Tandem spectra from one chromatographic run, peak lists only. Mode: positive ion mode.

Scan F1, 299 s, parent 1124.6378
<mz>926.4969 1124.6371 927.4980 781.4649 583.3279 782.4657 344.1837 584.3262 472.2377 682.3887 455.2682 928.5198 454.2267 342.1830 653.4034 427.2687 486.2782 455.2104 783.4680 472.2918 809.4256 585.3358 556.3287 473.2429 810.4111 1122.5187</mz>
<intensity>1.00 0.91 0.56 0.54 0.40 0.20 0.17 0.16 0.15 0.15 0.11 0.10 0.09 0.09 0.08 0.07 0.07 0.06 0.06 0.06 0.05 0.05 0.05 0.04 0.04 0.04</intensity>

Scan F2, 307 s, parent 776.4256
<mz>245.1121 230.1120 583.3290 331.1607 725.4135 296.1958 626.3524 584.3190 244.1278 627.3432 455.2696 355.1694 472.2874 342.1861 148.0582 707.4012 213.0904 486.2682 456.2699 555.3335 246.1167 395.2603 121.0836 209.0953 197.1272 726.4144 183.1463 436.1859</mz>
<intensity>1.00 0.23 0.22 0.20 0.16 0.14 0.11 0.10 0.10 0.09 0.09 0.09 0.09 0.08 0.08 0.08 0.08 0.08 0.07 0.07 0.07 0.07 0.07 0.07 0.07 0.06 0.06 0.06</intensity>

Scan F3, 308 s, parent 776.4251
<mz>245.1130 583.3221 296.1981 230.1129 725.4160 707.4105 584.3298 229.1521 455.2599 331.1555 397.2418 555.3270 497.3129 627.3458 395.2591 197.1213 246.1170 244.1279 430.2225 625.3721 217.1314 496.3133 472.2993 456.2687 726.4124 486.2673 195.0658 682.3850</mz>
<intensity>1.00 0.39 0.30 0.28 0.21 0.15 0.14 0.13 0.12 0.11 0.10 0.08 0.08 0.08 0.08 0.08 0.08 0.07 0.07 0.07 0.06 0.06 0.06 0.06 0.06 0.06 0.05 0.05</intensity>

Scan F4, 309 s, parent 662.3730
<mz>245.1113 397.2420 583.3197 496.3116 622.0215 230.1133 427.2740 342.1713 455.2624 199.1457 398.2542 197.1332 244.1351 355.1591 497.3285 468.3118 299.1759 469.3272 584.3357 345.7087 175.0296 209.0909 555.2968 297.1921 342.8763 555.3469 602.0308 420.2422</mz>
<intensity>1.00 0.39 0.27 0.25 0.24 0.14 0.14 0.13 0.13 0.12 0.12 0.11 0.10 0.10 0.10 0.09 0.09 0.08 0.08 0.07 0.07 0.06 0.06 0.06 0.06 0.06 0.06 0.06</intensity>

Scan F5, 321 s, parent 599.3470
<mz>473.2737 296.1936 230.1108 197.1262 376.2241 217.1315 245.1274 331.1597 169.1322 474.2805 397.2413 279.1659 377.2252 298.1693 395.2638 527.2815 119.0803 195.0737 280.1648 120.0783 212.0989 167.1191 213.0862 195.1098 199.1382 379.2320 360.1886 121.0825</mz>
<intensity>1.00 0.43 0.33 0.30 0.26 0.26 0.23 0.23 0.23 0.16 0.16 0.15 0.15 0.14 0.14 0.13 0.13 0.12 0.11 0.10 0.10 0.10 0.09 0.09 0.08 0.08 0.08 0.08</intensity>

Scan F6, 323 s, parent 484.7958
<mz>397.2431 298.1734 199.1065 197.1264 296.1948 169.1319 297.1844 280.1611 120.0814 171.1116 369.2452 299.1798 468.3266 398.2479 132.1008 245.1252 478.2928 395.2717 217.1322 379.2323 198.1292 376.2187 294.1772 395.2220 377.2146 473.2734 195.1058 397.1873</mz>
<intensity>1.00 0.77 0.46 0.40 0.30 0.23 0.21 0.21 0.20 0.20 0.19 0.19 0.18 0.17 0.16 0.16 0.15 0.14 0.13 0.12 0.12 0.11 0.10 0.10 0.10 0.10 0.09 0.09</intensity>

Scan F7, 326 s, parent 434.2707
<mz>171.0432 199.0750 197.1264 296.1931 395.2655 169.1317 200.0782 297.1966 184.1365 198.1314 172.0496 393.2522 181.0664 217.1307 120.0811 396.2812 367.2729 294.1817 365.2553 195.1126 126.0514 225.0477 132.1111 167.1173 183.0702</mz>
<intensity>1.00 0.93 0.79 0.58 0.40 0.32 0.29 0.17 0.16 0.16 0.14 0.14 0.13 0.12 0.10 0.10 0.08 0.08 0.08 0.07 0.05 0.05 0.04 0.04 0.04</intensity>

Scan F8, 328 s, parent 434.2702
<mz>199.0735 296.1973 171.0412 197.1274 395.2641 200.0760 367.2639 169.1328 120.0822 195.1089 243.0757 170.1286 198.1313 272.1437 396.2582 294.1790 321.1411 114.9655 393.2476 291.9602 183.1509 342.1785 259.9723 157.0622 272.1169 247.0019 388.2302 297.1395</mz>
<intensity>1.00 0.80 0.74 0.21 0.20 0.19 0.16 0.13 0.12 0.11 0.08 0.08 0.08 0.07 0.07 0.06 0.06 0.06 0.06 0.06 0.06 0.06 0.06 0.06 0.06 0.06 0.06 0.05</intensity>

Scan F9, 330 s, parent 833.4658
<mz>473.2745 474.2758 376.2217 241.1530 279.1675 245.1267</mz>
<intensity>1.00 0.30 0.11 0.06 0.05 0.04</intensity>

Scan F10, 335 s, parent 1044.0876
<mz>245.1116 827.4332 583.3234 828.4310 246.1121 355.1583 584.3242 455.2682 342.1775 472.2919 1032.6259 314.1917 865.4688 1033.6147 456.2700 308.1933 638.3477 810.4075 373.1684</mz>
<intensity>1.00 0.36 0.31 0.28 0.16 0.11 0.10 0.09 0.08 0.08 0.07 0.06 0.06 0.05 0.05 0.05 0.05 0.04 0.04</intensity>

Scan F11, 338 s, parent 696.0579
<mz>245.1122 200.1393 583.3231 342.1809 638.3448 427.2730 455.2689 622.0322 584.3262 246.1139 167.1196 195.1124 409.2539 183.1109 472.2996 473.2862 228.1313 212.1014 309.1964 181.0983 358.2136 620.3522 155.1168 410.2575 217.1328 486.2730 474.2778 368.2033</mz>
<intensity>1.00 0.48 0.34 0.33 0.25 0.19 0.17 0.15 0.14 0.13 0.12 0.12 0.11 0.10 0.10 0.09 0.09 0.09 0.08 0.08 0.08 0.08 0.08 0.08 0.08 0.08 0.07 0.07</intensity>

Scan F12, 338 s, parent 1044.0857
<mz>245.1122 827.4299 583.3231 828.4358 584.3258 455.2656 209.0925 1032.6002 472.2980 373.1740 356.1424 246.1139 1033.6392 865.4995 473.2826 585.3182 638.3488 355.1644</mz>
<intensity>1.00 0.38 0.28 0.22 0.12 0.11 0.09 0.08 0.07 0.07 0.06 0.05 0.05 0.05 0.05 0.05 0.04 0.04</intensity>

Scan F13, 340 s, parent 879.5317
<mz>473.2746 474.2788 879.5275 407.2648 308.1972 209.1283 475.2778 376.2183 195.1081 504.3184 572.3443 126.0516</mz>
<intensity>1.00 0.24 0.12 0.12 0.10 0.09 0.08 0.07 0.06 0.05 0.05 0.05</intensity>

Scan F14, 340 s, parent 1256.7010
<mz>827.4296 245.1128 583.3223 828.4307 653.3586 455.2677 584.3285 1032.6024 1033.6024 654.3634 453.2499 927.4933 636.3380 635.3384 829.4448 926.5052 356.1388 827.3412 730.3750 486.2834 340.1602 639.3559 682.4119 638.3597 149.0686 472.2879 1034.6183 960.5434</mz>
<intensity>1.00 0.71 0.39 0.39 0.32 0.18 0.16 0.15 0.14 0.13 0.10 0.10 0.09 0.09 0.09 0.09 0.08 0.08 0.07 0.07 0.07 0.06 0.06 0.06 0.06 0.06 0.06 0.06</intensity>

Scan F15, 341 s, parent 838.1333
<mz>245.1133 583.3238 453.2503 827.4315 653.3661 342.1778 340.1619 246.1149 226.1169 455.2605 821.4172 555.3259 635.3491 427.2748 456.2672 584.3284 425.2493 638.3508 355.1557 197.1289 828.4355 636.3383 540.2836 537.3057 472.2918 523.2637 365.2191 169.1337</mz>
<intensity>1.00 0.39 0.15 0.15 0.14 0.14 0.12 0.11 0.11 0.10 0.10 0.10 0.09 0.09 0.08 0.08 0.08 0.07 0.06 0.06 0.06 0.06 0.06 0.06 0.05 0.05 0.05 0.05</intensity>

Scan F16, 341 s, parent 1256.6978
<mz>827.4303 245.1117 653.3617 583.3215 584.3234 828.4323 1032.6228 829.4506 635.3580 356.1440 654.3671 373.1664 926.5114 455.2734 1222.6851 357.1540 638.3602 1189.6329 540.2906 355.1627 453.2528 456.2755 585.3217 226.1187 227.1238 626.3952 683.3958 555.3317</mz>
<intensity>1.00 0.70 0.47 0.44 0.32 0.28 0.17 0.17 0.16 0.12 0.11 0.11 0.09 0.09 0.09 0.08 0.08 0.07 0.07 0.07 0.07 0.07 0.07 0.06 0.06 0.06 0.06 0.06</intensity>

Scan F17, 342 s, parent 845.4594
<mz>245.1120 843.4044 453.2652 583.3283 340.1662 653.3745 540.2789 226.1234 584.3160 148.0579 576.3277 246.1208 308.2083 427.2690 655.3716 638.3530 540.2343 356.1396 455.2598 556.7875 345.1883 827.4263 217.1343 342.1823 661.8886 376.6793 440.2678 195.1111</mz>
<intensity>1.00 0.56 0.19 0.18 0.18 0.15 0.14 0.13 0.13 0.12 0.12 0.11 0.11 0.11 0.11 0.11 0.10 0.10 0.10 0.10 0.09 0.09 0.09 0.08 0.08 0.08 0.08 0.08</intensity>

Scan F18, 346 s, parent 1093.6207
<mz>344.1815 926.4949 927.4888 345.1863 583.3215 227.1053 584.3292 865.4743 454.2366 928.5107 638.3547 308.1956 472.2484 933.5369 1033.6062 486.2949 326.1721 473.2896 643.9997 621.3414 926.2219 199.1181 176.0453 342.1757 584.2824 663.2308 1032.5637 346.1878</mz>
<intensity>1.00 0.44 0.25 0.24 0.22 0.20 0.14 0.13 0.11 0.10 0.09 0.07 0.06 0.06 0.06 0.06 0.06 0.06 0.05 0.05 0.05 0.05 0.05 0.05 0.05 0.05 0.05 0.05</intensity>

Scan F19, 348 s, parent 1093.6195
<mz>344.1805 926.5010 927.5015 227.1028 583.3292 345.1792 1032.6123 229.1190 584.3250 638.3550 455.2736 472.2425 455.2497 865.4696 928.5180 1033.6224 199.1071 326.1686 247.1332 472.2992</mz>
<intensity>1.00 0.36 0.26 0.24 0.22 0.20 0.11 0.09 0.08 0.08 0.08 0.07 0.06 0.06 0.05 0.05 0.05 0.04 0.04 0.04</intensity>

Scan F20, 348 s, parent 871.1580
<mz>344.1802 583.3241 227.1048 653.3567 342.1790 584.3284 340.1621 638.3505 635.3557 473.2754 199.1098 197.1285 296.2007 654.3615 453.2444 226.1149 455.2597 636.3496 345.1869 834.4587 540.2811 326.1712 472.2946 475.2779 346.1836 427.2541 537.2995 395.2671</mz>
<intensity>1.00 0.46 0.41 0.41 0.27 0.24 0.24 0.23 0.18 0.18 0.18 0.17 0.16 0.16 0.15 0.14 0.14 0.14 0.14 0.13 0.13 0.12 0.12 0.11 0.11 0.11 0.10 0.10</intensity>

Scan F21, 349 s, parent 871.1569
<mz>344.1819 583.3256 653.3615 453.2431 227.1008 340.1594 199.1107 226.1170 345.1835 455.2644 638.3493 229.1195 342.1833 584.3280 245.1223 427.2695 522.2672 620.3430 474.2841 654.3591 425.2485 635.3554 473.2823 636.3394 682.3921 454.2411 834.4682 456.2610</mz>
<intensity>1.00 0.82 0.34 0.30 0.29 0.26 0.23 0.22 0.20 0.20 0.20 0.17 0.14 0.13 0.13 0.13 0.13 0.13 0.12 0.12 0.12 0.11 0.11 0.11 0.10 0.10 0.10 0.10</intensity>

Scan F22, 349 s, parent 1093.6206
<mz>344.1823 926.5012 927.5072 583.3246 227.1034 473.2789 472.2410 584.3300 1032.6028 454.2256 199.1092 247.1275 455.2754 326.1671 229.1198 638.3527 865.4688 345.1872 644.0102 764.4278 346.1943 342.1792 1033.5902 508.2739 538.3112 928.4906 310.1451 866.4984</mz>
<intensity>1.00 0.54 0.44 0.36 0.35 0.28 0.22 0.17 0.15 0.14 0.13 0.13 0.12 0.11 0.11 0.10 0.10 0.09 0.09 0.08 0.08 0.07 0.07 0.07 0.07 0.06 0.06 0.06</intensity>

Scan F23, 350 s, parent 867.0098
<mz>473.2764 474.2779 344.1833 342.1770 227.1031 583.3223 376.2238 638.3501 200.1392 245.1306 217.1325 197.1321 228.1334 475.2702 653.3821 279.1716</mz>
<intensity>1.00 0.25 0.22 0.11 0.09 0.08 0.08 0.07 0.07 0.07 0.06 0.05 0.05 0.05 0.04 0.04</intensity>

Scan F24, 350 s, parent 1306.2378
<mz>344.1821 926.5044 927.4991 583.3259 653.3693 345.1846 584.3295 454.2342 654.3724 472.2398 1033.6190 540.2803 227.1085 453.2462 247.1292 1032.6199 928.5164 455.2649 635.3533 342.1770 228.1074 750.4243 340.1699 473.2903 346.1913 455.2153 1290.7303 655.3818</mz>
<intensity>1.00 0.92 0.42 0.32 0.30 0.21 0.21 0.20 0.18 0.18 0.15 0.14 0.13 0.13 0.12 0.12 0.12 0.11 0.11 0.08 0.08 0.08 0.08 0.08 0.07 0.07 0.07 0.07</intensity>

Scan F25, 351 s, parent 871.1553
<mz>344.1820 227.1028 583.3224 653.3643 199.1063 453.2432 342.1798 455.2658 340.1626 229.1146 472.2891 226.1175 427.2753 638.3464 584.3247 345.1879 296.1985 474.2788 197.1264 654.3657 425.2519 620.3408 635.3504 473.2721 456.2575 585.3231 555.3381 230.1125</mz>
<intensity>1.00 0.56 0.54 0.33 0.31 0.27 0.25 0.20 0.19 0.18 0.17 0.17 0.17 0.15 0.14 0.13 0.13 0.13 0.12 0.12 0.12 0.12 0.11 0.11 0.11 0.10 0.10 0.10</intensity>

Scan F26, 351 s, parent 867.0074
<mz>473.2764 474.2781 344.1839 376.2227 638.3524 228.1367 200.1384 245.1262 572.3428 342.1854 314.1795 227.1098 834.4744 583.3219 296.2012 453.2462 475.2806 594.3220 217.1364 199.1080 226.1189 653.3552 476.2826 340.1543 308.2014 422.2558 198.1294 555.3316</mz>
<intensity>1.00 0.20 0.15 0.13 0.10 0.09 0.09 0.09 0.08 0.07 0.06 0.06 0.05 0.05 0.05 0.05 0.05 0.05 0.05 0.05 0.05 0.05 0.04 0.04 0.04 0.04 0.04 0.04</intensity>

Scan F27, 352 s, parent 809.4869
<mz>473.2766 474.2801 376.2246 342.1836 245.1303 751.4443 279.1697 360.1911 475.2825 308.1976 622.3860 197.1208 217.1337 638.3455 455.2645 195.1164 541.2985 751.3995 575.3516 651.3881</mz>
<intensity>1.00 0.32 0.16 0.09 0.08 0.08 0.08 0.07 0.07 0.06 0.06 0.06 0.05 0.05 0.05 0.05 0.05 0.05 0.04 0.04</intensity>

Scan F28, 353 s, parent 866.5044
<mz>473.2745 474.2727 376.2250 200.1371 638.3447 620.3459 245.1204 217.1313 475.2822 296.1975 245.0955 244.1354 344.1892 197.1313 377.2262 342.1837 572.3481 120.0755 228.1334 231.1227 467.7852 595.1865 516.7988</mz>
<intensity>1.00 0.42 0.14 0.12 0.12 0.10 0.09 0.08 0.07 0.07 0.07 0.07 0.06 0.06 0.06 0.06 0.05 0.05 0.05 0.04 0.04 0.04 0.04</intensity>

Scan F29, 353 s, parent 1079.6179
<mz>473.2781 474.2787 508.2841 607.3332 268.2051 509.2828 409.1929 475.2825 337.2185 376.2003 912.9355 245.0980 671.4146 344.1837 572.3373 572.3785 851.0076 227.1873 322.1921 704.4034 1072.1195 1004.0292 371.1911 377.2201 952.9498 719.3536 455.2526 608.3228</mz>
<intensity>1.00 0.35 0.13 0.09 0.07 0.07 0.07 0.07 0.07 0.06 0.06 0.06 0.06 0.05 0.05 0.05 0.05 0.05 0.05 0.05 0.05 0.05 0.05 0.05 0.05 0.05 0.04 0.04</intensity>

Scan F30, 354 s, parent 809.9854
<mz>473.2760 474.2757 376.2224 360.1918 217.1360 245.1283 195.1122 752.4467 751.4348 475.2883 572.3420 342.1710 621.8821 308.1929 279.1772 496.3077 638.3549 98.0565 296.1914 573.3512 621.3531 120.0770</mz>
<intensity>1.00 0.28 0.14 0.11 0.10 0.09 0.09 0.08 0.08 0.07 0.05 0.05 0.05 0.05 0.05 0.05 0.05 0.05 0.05 0.04 0.04 0.04</intensity>

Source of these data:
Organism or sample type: Staphylococcus aureus
MS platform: impact
Time: 3.0 h
Medium: RPMI + 10% LB
Method: positive polarity, MS2
Strain: LAC
Study: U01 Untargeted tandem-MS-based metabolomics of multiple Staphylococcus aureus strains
